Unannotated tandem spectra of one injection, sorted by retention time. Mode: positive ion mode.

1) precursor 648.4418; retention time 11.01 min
strong (>30%): 648.4419
weak (<5%): 117.9581 191.0240 204.0907 337.1042 447.2982 621.4106

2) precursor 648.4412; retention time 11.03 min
strong (>30%): 648.4415
weak (<5%): 249.0561 337.1011 438.2879 438.7938 505.3337 525.3424 563.4001 583.8859

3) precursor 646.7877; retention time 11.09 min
strong (>30%): 351.7270 380.2445 447.2964 525.3500

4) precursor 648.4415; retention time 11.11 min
strong (>30%): 648.4415
weak (<5%): 117.9570 337.1024 389.2475 409.2689 447.2899 505.3380 621.4238

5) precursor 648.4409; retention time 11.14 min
strong (>30%): 648.4402
weak (<5%): 337.1025 409.2679 505.3336

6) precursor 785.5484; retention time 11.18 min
strong (>30%): 785.5482
medium (5-30%): 764.5294 782.8605 783.1859
weak (<5%): 764.1893 764.8596 782.1990 783.5466 783.8589

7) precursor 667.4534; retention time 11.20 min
strong (>30%): 667.4542
medium (5-30%): 648.1044 648.7707
weak (<5%): 648.4585 649.1192

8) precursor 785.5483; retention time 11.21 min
strong (>30%): 785.5511
medium (5-30%): 764.1847 764.5307 764.8616 765.1884 765.8747 782.1797 783.1966 783.5481 783.8690

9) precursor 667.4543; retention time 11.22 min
strong (>30%): 667.4513
medium (5-30%): 648.1091 648.4435
weak (<5%): 107.9654 467.8062

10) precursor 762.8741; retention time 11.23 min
strong (>30%): 525.3390 525.8518 554.8746 582.3649 760.8373

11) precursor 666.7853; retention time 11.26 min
strong (>30%): 666.7811
medium (5-30%): 663.4638

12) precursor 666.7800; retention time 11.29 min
strong (>30%): 666.7845
medium (5-30%): 129.9867 438.2818 622.4233 663.4581 663.4930

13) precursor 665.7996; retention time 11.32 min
strong (>30%): 129.9860 438.2848 663.4745

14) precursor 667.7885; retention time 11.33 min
strong (>30%): 667.4542 667.7886 668.1233
weak (<5%): 666.7830 667.1240 667.6248 667.6771 667.9384 668.0156

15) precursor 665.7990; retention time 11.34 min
strong (>30%): 400.2596 409.2594 438.2885 445.2761 447.2928 545.3743 563.3852 621.4216 662.5041 662.7833 662.8342 663.4503 663.5044

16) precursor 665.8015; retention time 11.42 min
strong (>30%): 129.9854 186.1245 226.9520 311.2966 380.2419 380.7460 409.2710 467.3096 467.8226 496.3371 505.3307 563.3660 621.4017 648.9368 663.4604

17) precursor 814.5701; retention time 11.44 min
strong (>30%): 814.5753
medium (5-30%): 80.9437 216.9238 226.9522 667.4558 667.7935 685.4335 764.1868 764.5455 764.8561

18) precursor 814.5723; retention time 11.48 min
strong (>30%): 814.5729
medium (5-30%): 634.6596 685.4365 764.5319
weak (<5%): 216.9190 764.8360

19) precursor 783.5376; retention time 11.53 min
strong (>30%): 783.5426
medium (5-30%): 216.9215 226.9455 764.1904 764.5156 764.8613 765.1998 781.1844

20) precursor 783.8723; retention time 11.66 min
strong (>30%): 783.8735
weak (<5%): 90.9738 132.9835 158.9624 216.9235 218.9213 226.9485 686.7957 687.4755 764.1896 764.5171 764.8543 765.1863 781.1799 781.8510 782.1936

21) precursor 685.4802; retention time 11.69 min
strong (>30%): 129.9874 409.7690 467.3056 679.4567 680.4484

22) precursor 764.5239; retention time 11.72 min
strong (>30%): 764.5242
medium (5-30%): 90.9741 158.9635 216.9205 686.7899 687.4688

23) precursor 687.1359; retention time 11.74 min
strong (>30%): 687.1355
weak (<5%): 685.4354

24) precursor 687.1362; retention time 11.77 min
strong (>30%): 687.1357
weak (<5%): 685.4360

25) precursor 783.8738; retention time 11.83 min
strong (>30%): 783.8736
weak (<5%): 158.9630 216.9186 226.9555 496.3315 686.7982 781.1649 782.1794

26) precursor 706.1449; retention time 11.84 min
strong (>30%): 686.7996 687.1384 687.4738 706.1500
medium (5-30%): 132.9876 158.9632 200.9503 226.9491 265.9628 365.1400 687.8043
weak (<5%): 73.0461 688.1373

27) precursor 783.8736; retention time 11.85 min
strong (>30%): 783.8740
weak (<5%): 129.9876 216.9215 226.9510 686.8170 687.4657 778.1071 781.1929 782.1948

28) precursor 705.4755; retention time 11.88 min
strong (>30%): 135.0028 226.9482 686.8048 687.1367 687.4638 705.4785
medium (5-30%): 90.9741 129.9874 158.9650 184.8882 200.9542 216.9216 227.9501 298.1898 687.8074 688.1433

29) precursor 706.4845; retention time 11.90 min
strong (>30%): 706.4836
medium (5-30%): 686.7966 687.4687
weak (<5%): 90.9787 158.9624 216.9187 226.9501 365.1455 687.1320 687.7075 687.8038

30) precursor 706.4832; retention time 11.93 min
strong (>30%): 706.4838
weak (<5%): 90.9780 129.9847 135.0020 158.9636 216.9222 226.9522 265.9606 365.1307 686.7984 687.1393 687.4783

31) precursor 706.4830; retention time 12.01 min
strong (>30%): 706.4836
weak (<5%): 200.9528 216.9203 226.9491

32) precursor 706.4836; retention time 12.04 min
strong (>30%): 706.4828
weak (<5%): 158.9619 216.9219 226.9491 409.2695

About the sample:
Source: Homo sapiens
Instrument: maXis
Study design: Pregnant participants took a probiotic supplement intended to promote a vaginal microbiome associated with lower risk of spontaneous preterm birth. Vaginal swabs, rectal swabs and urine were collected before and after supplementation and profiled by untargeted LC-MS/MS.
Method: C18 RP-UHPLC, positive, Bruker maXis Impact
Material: vaginal swab
Clinical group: pregnant
Treatment: after probiotic supplement
Title: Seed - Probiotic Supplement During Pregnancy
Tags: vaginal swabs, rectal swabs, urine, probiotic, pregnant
